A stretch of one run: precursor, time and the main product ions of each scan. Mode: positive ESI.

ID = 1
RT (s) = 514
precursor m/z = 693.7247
# MZ;norm. int.
337.2729;18
338.2767;16
339.2874;12
340.2915;11
393.3367;9
394.3390;11
395.3521;20
396.3556;26
576.5101;10
658.5861;100
676.5930;32

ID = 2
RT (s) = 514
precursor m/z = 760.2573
# MZ;norm. int.
184.0729;46
221.0842;26
281.0519;100
282.0517;45
283.0493;59
341.0186;40
342.0178;22
343.0169;36
355.0696;26
357.0681;25
415.0356;22
417.0361;31
429.0894;31
430.0894;24
431.0864;55
503.1092;33
504.1076;32
505.1069;95

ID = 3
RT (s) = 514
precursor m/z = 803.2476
# MZ;norm. int.
59.0621;7
184.0736;20
185.0761;4
186.0754;2
413.2675;41
576.4960;3
578.5266;2
662.5963;5
662.6217;3
743.5283;4
743.5914;4
786.6312;5
803.2459;100

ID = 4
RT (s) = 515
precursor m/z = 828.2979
# MZ;norm. int.
184.0717;56
313.2747;7
495.4042;7
529.3877;24
555.3998;21
572.4383;6
577.5206;58
603.5351;11
623.5063;7
645.4835;45
648.6554;15
687.6287;100
768.5826;11
769.4781;53
793.6212;7
810.7169;51
811.6424;100
828.2998;30

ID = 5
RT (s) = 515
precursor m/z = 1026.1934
# MZ;norm. int.
221.0834;4
281.0528;2
534.9672;2
594.9371;3
608.9896;3
683.0062;3
728.9216;7
742.9752;6
816.9921;15
831.0406;3
831.0728;2
905.0592;32
959.7294;2
993.1329;36
1009.1693;11
1026.1937;100

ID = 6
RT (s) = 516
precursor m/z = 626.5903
# MZ;norm. int.
266.2827;5
297.2615;5
314.2878;13
315.2712;4
332.2973;6
578.5850;5
608.6100;37
626.5939;100

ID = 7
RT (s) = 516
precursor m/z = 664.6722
# MZ;norm. int.
337.2782;10
339.2882;10
341.3047;10
367.3161;7
383.1370;9
439.2043;15
440.2076;16
495.2662;28
496.2671;60
549.4816;8
551.3307;23
552.3339;64
607.3878;9
608.3951;100
629.5173;11
629.5504;43
646.6389;41
647.5626;16

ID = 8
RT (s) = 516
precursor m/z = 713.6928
# MZ;norm. int.
88.1125;26
607.6279;4
608.5760;3
608.6164;2
625.6225;4
625.6463;2
626.5823;4
626.6060;3
696.6130;3
696.6536;3
697.3278;1
713.6949;100

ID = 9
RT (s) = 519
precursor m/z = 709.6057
# MZ;norm. int.
59.0634;13
74.0975;22
88.1138;11
264.2679;17
600.6110;9
618.6195;100
636.6320;24
636.6583;8
649.5250;9
650.6409;6
709.6099;91

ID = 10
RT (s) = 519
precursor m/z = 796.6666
# MZ;norm. int.
132.1377;6
184.0731;19
418.3430;6
491.3769;8
495.4196;6
497.3866;57
497.4174;9
523.3998;100
577.5258;50
579.5253;12
655.5693;46
735.5919;7
736.5859;21
736.6217;24
737.5071;7
737.5452;6
737.5704;8
747.6107;15

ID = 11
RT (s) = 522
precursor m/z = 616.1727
# MZ;norm. int.
369.3628;1
498.1283;1
557.1597;12
565.3474;1
581.5521;2
614.1874;1
614.2161;1
616.1777;100

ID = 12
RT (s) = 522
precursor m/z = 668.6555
# MZ;norm. int.
264.2674;3
282.2836;3
300.2939;3
318.2998;2
338.2788;2
369.3022;3
369.3308;2
395.3171;4
577.5237;3
632.6343;4
633.5726;12
650.6417;36
658.6096;3
668.6513;100

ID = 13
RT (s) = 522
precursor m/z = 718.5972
# MZ;norm. int.
287.2422;7
339.2909;15
341.3048;11
363.2902;14
367.3173;7
395.3515;21
397.3322;31
417.3354;11
419.3571;11
421.3549;13
577.5152;21
601.5179;13
603.5302;36
627.5435;11
658.6102;12
683.5951;100
700.6294;10
701.6079;86

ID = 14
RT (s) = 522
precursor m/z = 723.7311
# MZ;norm. int.
88.1132;25
250.2523;1
264.2699;3
495.2656;1
551.3309;2
607.3970;2
618.6180;16
636.6299;6
663.4550;9
706.5022;6
721.4248;1
723.7363;100

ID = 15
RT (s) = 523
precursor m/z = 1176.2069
# MZ;norm. int.
668.9551;4
742.9777;4
876.9618;10
891.0139;6
965.0288;34
1053.1041;78
1069.1384;68
1141.1749;4
1159.1853;13
1176.2166;100

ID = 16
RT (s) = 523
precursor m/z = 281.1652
# MZ;norm. int.
123.0334;4
149.0223;53
150.0261;83
151.0278;100
205.0869;5
206.0900;9
207.0919;18
281.1649;21

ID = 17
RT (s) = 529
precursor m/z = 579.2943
# MZ;norm. int.
301.1412;100
579.2885;14

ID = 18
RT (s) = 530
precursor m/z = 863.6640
# MZ;norm. int.
339.2888;5
546.4599;8
548.4750;10
550.4941;7
563.4672;13
564.4696;25
572.4773;11
573.4904;14
574.4897;37
575.5023;5
576.5032;13
577.5219;17
578.5192;41
589.4790;12
590.4813;28
828.7151;100
846.7241;55
863.6708;76

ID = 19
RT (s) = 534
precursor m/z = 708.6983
# MZ;norm. int.
59.0630;19
263.2354;1
264.2696;2
409.3317;13
411.3463;16
435.3480;23
437.3617;4
575.5038;28
603.5322;6
632.6347;9
650.6459;2
706.4362;2
708.6927;100

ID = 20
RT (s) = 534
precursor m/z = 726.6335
# MZ;norm. int.
196.0965;7
197.0798;8
213.1571;6
269.2347;6
293.2281;13
311.2358;47
385.2729;33
386.2686;8
387.2956;9
666.4537;7
685.4093;11
685.4398;16
691.5883;26
691.6238;10
695.5568;6
709.5674;22
709.6077;100
726.6272;12

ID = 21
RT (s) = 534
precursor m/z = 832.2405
# MZ;norm. int.
147.0655;4
207.0322;4
221.0845;16
266.9995;6
281.0514;26
295.1044;4
326.9652;3
341.0190;12
355.0702;56
400.9861;4
415.0373;11
429.0895;17
489.0540;3
503.1081;17
577.1263;8
815.2145;5
829.5812;2
832.2396;100

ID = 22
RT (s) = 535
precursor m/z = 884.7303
# MZ;norm. int.
277.2154;3
563.4683;2
571.4686;3
573.4853;12
575.5057;4
585.4541;3
587.4666;14
589.4808;7
597.4915;3
599.5026;3
611.4604;6
613.4814;16
849.6996;6
867.7067;40
884.7238;100

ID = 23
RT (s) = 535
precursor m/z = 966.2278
# MZ;norm. int.
221.0869;6
489.0526;5
575.5042;4
577.5242;7
594.9286;5
667.5363;4
683.0063;9
688.6026;7
757.0325;13
771.0629;5
771.0992;7
845.0956;18
931.7748;9
933.1044;5
933.1696;32
948.7833;5
949.1969;25
966.2225;100

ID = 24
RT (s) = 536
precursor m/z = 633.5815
# MZ;norm. int.
252.2685;8
253.2734;6
264.2679;100
265.2721;76
282.2801;13
283.2833;9
603.6265;8
615.6233;45

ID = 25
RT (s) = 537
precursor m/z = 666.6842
# MZ;norm. int.
59.0623;12
300.2937;4
311.2979;11
337.2760;10
339.2855;24
367.3174;30
367.3391;5
369.3483;13
441.2104;4
551.5029;12
554.3353;5
610.4070;12
631.5585;100
648.5980;5
648.6518;26
649.5666;10
649.6480;13

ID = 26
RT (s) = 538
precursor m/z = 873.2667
# MZ;norm. int.
59.0634;12
184.0737;1
575.5060;1
576.5043;1
577.5213;1
786.6007;1
855.7333;1
856.7309;2
870.4760;1
873.2670;100

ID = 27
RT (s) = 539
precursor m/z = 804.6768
# MZ;norm. int.
184.0729;9
413.2662;4
414.2682;3
547.4712;7
573.4866;55
575.5023;9
577.5197;3
601.5198;6
621.4834;7
745.4736;6
787.6446;3
804.6797;100

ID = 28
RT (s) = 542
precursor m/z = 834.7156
# MZ;norm. int.
184.0739;100
221.0846;25
281.0518;34
282.0534;24
283.0488;20
355.0703;71
356.0720;73
357.0686;75
358.0707;36
521.4573;33
535.4354;21
547.4758;32
561.4550;63
563.4666;46
577.5231;29
589.4855;40
623.5043;84
817.6866;74

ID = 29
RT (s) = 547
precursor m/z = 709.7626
# MZ;norm. int.
88.1128;61
165.0896;9
337.2746;6
338.2792;6
339.2864;10
340.2895;10
410.3697;12
411.3703;16
412.3838;11
429.3748;32
436.3521;7
437.3603;7
549.4901;9
578.5256;12
622.6473;23
650.1514;10
674.6136;100
692.6241;8

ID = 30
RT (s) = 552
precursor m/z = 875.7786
# MZ;norm. int.
575.4940;10
576.4976;16
577.5139;7
578.5193;12
579.5272;1
589.4861;1
590.4921;2
593.5108;2
601.5135;8
602.5176;16
603.5294;3
604.5286;4
616.5001;1
619.5159;2
840.7070;2
857.7535;6
858.7336;15
875.7680;100

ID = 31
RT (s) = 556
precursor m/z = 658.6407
# MZ;norm. int.
360.3513;15
640.6282;100
658.6462;36

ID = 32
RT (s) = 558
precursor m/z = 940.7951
# MZ;norm. int.
311.2388;3
575.5034;5
577.5190;16
578.5242;4
579.5281;3
591.4986;3
601.5208;3
603.5347;11
623.5028;10
625.5184;3
627.5312;6
641.5117;4
643.5220;2
649.5199;10
667.5216;3
905.7587;58
923.7631;13
940.7866;100

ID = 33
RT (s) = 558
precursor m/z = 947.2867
# MZ;norm. int.
59.0634;10
944.2625;2
947.2863;100

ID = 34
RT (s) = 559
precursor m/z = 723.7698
# MZ;norm. int.
88.1132;20
339.2870;10
340.2973;8
423.3844;8
424.3817;14
425.3639;23
451.3811;36
495.2740;10
551.3297;18
577.5205;39
606.5418;5
607.3960;17
636.6649;7
663.4506;68
663.4922;10
688.6342;100
706.6508;10
723.7737;51

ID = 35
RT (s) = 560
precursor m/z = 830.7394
# MZ;norm. int.
184.0732;29
264.2662;100
502.4966;70
531.4117;9
533.4055;8
549.4914;10
557.4063;11
573.4819;17
574.4949;16
575.4997;33
599.5113;8
601.5143;24
603.5322;15
647.5039;10
771.4933;18
795.6428;23
813.6136;8
813.6590;34

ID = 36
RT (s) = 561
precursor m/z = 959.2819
# MZ;norm. int.
71.0619;8
88.1128;27
598.4834;13
603.5224;5
613.4871;6
614.4902;7
624.5119;6
631.4930;10
632.4979;11
632.5667;8
639.5038;6
640.5028;7
659.5281;8
660.5360;5
681.6415;6
942.7089;7
942.7607;14
959.2815;100

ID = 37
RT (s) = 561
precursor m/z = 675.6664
# MZ;norm. int.
360.3523;16
640.6290;100
675.6660;11

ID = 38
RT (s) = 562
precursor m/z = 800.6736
# MZ;norm. int.
264.2691;21
502.4970;18
782.7388;100

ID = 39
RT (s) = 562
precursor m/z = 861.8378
# MZ;norm. int.
88.1132;9
549.4850;60
550.4887;39
563.4692;10
573.4913;6
575.5010;19
576.5009;7
577.5148;6
578.5187;9
588.4694;12
589.4815;44
591.4965;32
602.5213;8
756.7242;8
827.7027;6
844.7061;24
845.7245;30
861.8272;100

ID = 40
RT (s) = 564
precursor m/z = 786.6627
# MZ;norm. int.
184.0731;100
487.3796;6
513.3901;7
549.4879;10
575.5062;12
577.5161;77
603.5369;21
769.6335;14

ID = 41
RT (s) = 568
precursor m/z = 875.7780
# MZ;norm. int.
184.0733;2
563.5063;2
564.5041;2
575.5057;11
576.5067;9
577.5175;8
578.5253;9
601.5157;7
602.5204;11
603.5352;8
604.5416;3
619.5248;3
788.6244;3
817.6090;9
857.7551;3
858.7206;3
858.7682;8
875.7706;100

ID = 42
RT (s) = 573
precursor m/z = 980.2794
# MZ;norm. int.
147.0659;4
207.0327;5
221.0846;13
266.9996;3
281.0513;22
295.1038;7
341.0181;13
355.0703;25
369.1228;5
400.9848;2
415.0374;9
429.0884;34
489.0545;2
503.1071;34
725.1639;2
963.2535;10
977.1494;3
980.2764;100

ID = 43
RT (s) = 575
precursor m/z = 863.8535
# MZ;norm. int.
88.1127;13
264.2672;2
502.4966;2
519.4387;2
551.5003;8
552.5027;8
573.4867;3
575.5008;2
576.5054;2
577.5190;3
590.4807;3
591.4967;7
604.5289;2
758.7360;17
776.7482;5
846.7233;2
847.6823;3
863.8507;100

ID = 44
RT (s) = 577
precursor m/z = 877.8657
# MZ;norm. int.
102.1291;7
264.2670;10
265.2707;5
530.5253;5
531.5279;9
575.5068;5
577.5185;63
578.5198;67
579.5287;4
603.5295;40
604.5339;58
795.6473;9
859.7722;100
860.7564;7

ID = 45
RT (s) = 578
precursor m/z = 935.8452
# MZ;norm. int.
88.1139;8
313.2732;5
575.5037;54
576.5081;65
590.4866;6
623.5018;43
624.5065;100
625.5126;4
661.4899;4
662.4930;7
663.5032;4
900.7098;31
918.7215;34
919.7361;6

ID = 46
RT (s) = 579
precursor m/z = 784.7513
# MZ;norm. int.
184.0730;15
185.0753;1
262.2531;3
264.2682;25
280.2615;1
502.4955;17
528.5081;2
530.5214;2
784.7542;100

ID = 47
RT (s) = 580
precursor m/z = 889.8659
# MZ;norm. int.
261.2215;5
279.2320;7
545.4558;7
573.4891;11
575.5026;14
576.5032;9
577.5182;100
578.5218;45
591.4973;82
599.5037;12
603.5330;11
615.4941;5
616.4988;12
617.5132;87
855.7407;19
872.7345;15
873.7507;41
889.8622;12

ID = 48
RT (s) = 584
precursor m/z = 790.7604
# MZ;norm. int.
313.2744;5
491.4097;27
493.4251;26
517.4258;75
519.4419;14
521.4567;8
523.4730;44
545.4558;14
547.4716;5
549.4886;20
551.5037;4
573.4882;5
575.5051;74
577.5197;100
603.5330;6
772.7535;26
773.6635;8

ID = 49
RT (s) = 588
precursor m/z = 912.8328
# MZ;norm. int.
88.1138;9
551.5024;19
575.5042;32
577.5182;11
599.5020;8
601.5184;100
603.5339;21
613.4765;6
625.5216;5
639.4955;5
877.7279;4
895.7373;28

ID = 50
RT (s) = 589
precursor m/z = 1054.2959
# MZ;norm. int.
147.0659;2
207.0327;4
221.0851;12
267.0005;2
281.0520;18
295.1044;6
341.0191;8
355.0708;33
369.1230;4
415.0380;6
429.0896;24
489.0551;2
503.1081;22
577.1274;8
1021.2352;2
1037.2728;10
1050.9314;2
1054.2960;100

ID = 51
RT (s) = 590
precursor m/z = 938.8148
# MZ;norm. int.
88.1133;13
575.5020;6
577.5176;100
601.5170;5
627.5333;6
639.4963;10
665.5122;13
903.7379;11
921.7504;21

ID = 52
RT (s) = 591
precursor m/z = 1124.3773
# MZ;norm. int.
88.1125;35
184.0716;1
1064.7054;11
1064.7520;22
1121.3285;4
1124.3865;100

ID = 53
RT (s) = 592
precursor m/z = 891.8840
# MZ;norm. int.
547.4711;100
549.4844;34
571.4693;13
573.4858;22
575.4987;29
577.5168;72
578.5163;28
591.4940;12
593.5123;20
595.4726;13
601.5183;33
619.4691;30
619.5201;33
621.4860;23
623.5062;21
874.7526;16
875.7072;59
891.8790;50

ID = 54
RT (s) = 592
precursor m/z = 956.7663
# MZ;norm. int.
262.2520;8
264.2665;5
610.5892;19
611.4999;8
938.8295;100

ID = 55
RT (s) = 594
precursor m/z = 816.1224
# MZ;norm. int.
184.0751;32
185.0792;5
313.2863;5
495.4415;6
517.4272;8
543.4479;39
545.4581;11
549.4874;100
551.4863;9
551.5074;23
560.5442;6
571.4835;7
573.4882;5
575.5067;24
577.5120;28
781.6563;5
799.6816;8
799.6974;10

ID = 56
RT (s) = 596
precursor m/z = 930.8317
# MZ;norm. int.
102.1291;13
262.2514;12
264.2682;5
584.5749;20
585.4851;7
912.8167;100
930.8240;93

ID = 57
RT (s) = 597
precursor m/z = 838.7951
# MZ;norm. int.
184.0714;1
236.2337;1
262.2528;8
264.2684;15
336.3231;1
364.3531;1
551.5058;2
556.5419;3
558.5596;10
582.5510;3
584.5450;1
584.5745;4
836.1122;1
838.8008;100

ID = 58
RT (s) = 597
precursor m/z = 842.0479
# MZ;norm. int.
521.4547;6
523.4691;8
543.4408;7
545.4581;13
547.4745;4
549.4854;5
569.4562;27
571.4733;10
573.4871;5
575.5023;100
577.5194;42
825.6916;18

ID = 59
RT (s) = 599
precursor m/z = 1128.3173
# MZ;norm. int.
147.0655;2
207.0321;3
221.0847;9
266.9995;2
281.0516;12
295.1036;5
341.0186;7
355.0702;25
369.1227;4
415.0376;4
429.0886;29
503.1078;13
577.1248;4
651.1451;2
1095.2551;2
1111.2886;11
1124.7091;2
1128.3131;100

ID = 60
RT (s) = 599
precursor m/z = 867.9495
# MZ;norm. int.
293.2280;5
311.2373;8
313.2711;5
523.4726;100
547.4671;9
549.4879;13
569.4487;6
571.4752;5
573.4852;6
575.5035;12
577.5172;6
595.4719;40
597.4846;5
601.5175;14
603.5371;11
623.5015;31
851.7108;30

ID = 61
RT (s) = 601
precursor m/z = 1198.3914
# MZ;norm. int.
88.1120;24
920.7432;3
1198.3889;100

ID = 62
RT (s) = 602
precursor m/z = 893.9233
# MZ;norm. int.
311.2352;11
549.4879;100
573.4896;8
575.5040;17
597.4912;4
621.4874;34
623.5021;31
877.7275;25

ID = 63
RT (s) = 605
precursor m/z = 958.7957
# MZ;norm. int.
264.2689;13
612.6077;20
940.8464;100

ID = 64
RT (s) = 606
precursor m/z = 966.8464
# MZ;norm. int.
88.1129;19
575.5013;3
577.5171;17
605.5509;2
949.7816;2
966.8412;100

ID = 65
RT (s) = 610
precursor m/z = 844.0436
# MZ;norm. int.
265.2543;7
311.2716;5
313.2681;5
523.4732;13
545.4589;15
545.4852;5
547.4673;21
549.4840;9
549.5041;5
571.4689;59
573.4853;36
575.4935;21
575.5320;9
577.5217;100
599.4875;12
599.5061;7
827.6641;5
827.7014;18

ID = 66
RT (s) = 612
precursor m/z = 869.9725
# MZ;norm. int.
313.2731;16
549.4852;100
551.4916;14
571.4543;14
571.4773;24
573.4850;79
574.4936;10
575.5017;83
577.5200;34
597.4907;68
599.5003;41
599.5291;10
601.5053;9
603.5222;16
603.5511;19
782.5758;10
835.7355;10
853.7234;67

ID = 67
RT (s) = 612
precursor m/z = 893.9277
# MZ;norm. int.
262.2542;28
264.2675;80
265.2701;45
549.4938;31
575.5068;15
576.5123;11
577.5164;43
578.5258;58
587.6013;33
602.5107;13
612.6129;43
613.6086;100
619.5238;11
621.4984;17
637.6332;11
858.7719;13
876.7156;12
877.7248;75

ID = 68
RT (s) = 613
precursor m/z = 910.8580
# MZ;norm. int.
287.2363;7
313.2618;10
339.2881;7
561.4882;8
563.5022;43
575.5030;40
577.5179;28
587.5042;11
589.5170;100
601.5168;13
611.5018;44
613.5166;31
623.5050;11
625.5181;49
637.5160;57
651.5275;23
892.8478;60
893.7576;92

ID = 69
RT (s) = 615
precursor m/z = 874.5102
# MZ;norm. int.
261.2209;7
262.2245;6
263.2335;5
573.4866;17
574.4904;51
575.4968;77
576.5057;84
577.5104;100
578.5211;61
579.5239;60
599.5022;23
600.5064;77
601.5104;95
602.5216;28
603.5247;33
839.7381;13
857.7500;80
871.9852;6

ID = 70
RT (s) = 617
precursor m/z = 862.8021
# MZ;norm. int.
264.2676;8
265.2715;8
562.4863;10
563.4978;13
564.5060;15
565.5097;15
575.5017;6
576.5070;13
577.5088;16
587.5936;8
588.5042;14
588.5944;10
589.5125;17
602.5211;5
603.5239;9
606.6154;6
844.8380;100
845.7523;6

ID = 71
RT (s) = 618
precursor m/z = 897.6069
# MZ;norm. int.
311.2364;7
312.2383;5
313.2727;8
550.4866;4
551.5009;70
552.5049;100
575.5007;22
576.5046;37
577.5182;21
578.5222;18
598.4937;6
599.5023;9
600.5040;9
623.4979;37
624.5040;78
625.5178;8
880.7435;48
881.7608;7

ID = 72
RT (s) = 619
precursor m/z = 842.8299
# MZ;norm. int.
264.2682;15
364.3534;1
586.5930;15
840.1183;1
842.8331;100

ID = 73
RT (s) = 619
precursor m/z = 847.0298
# MZ;norm. int.
547.4686;26
549.4860;56
550.4930;7
551.5025;18
573.4844;90
574.4884;8
575.4980;100
576.5023;10
577.5171;21
601.5204;15
829.7225;7

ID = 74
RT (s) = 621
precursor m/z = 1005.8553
# MZ;norm. int.
175.1185;100
639.4836;6
904.7453;4
945.6993;4

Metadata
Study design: Untargeted lipidomics compares hepatic lipid profiles of wild type and knockout mice fed a high fat diet for 10 weeks. Each sample pooled liver tissue from three mice of the same group.
Method: QTOF positive mode
Run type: pooled QC
Project: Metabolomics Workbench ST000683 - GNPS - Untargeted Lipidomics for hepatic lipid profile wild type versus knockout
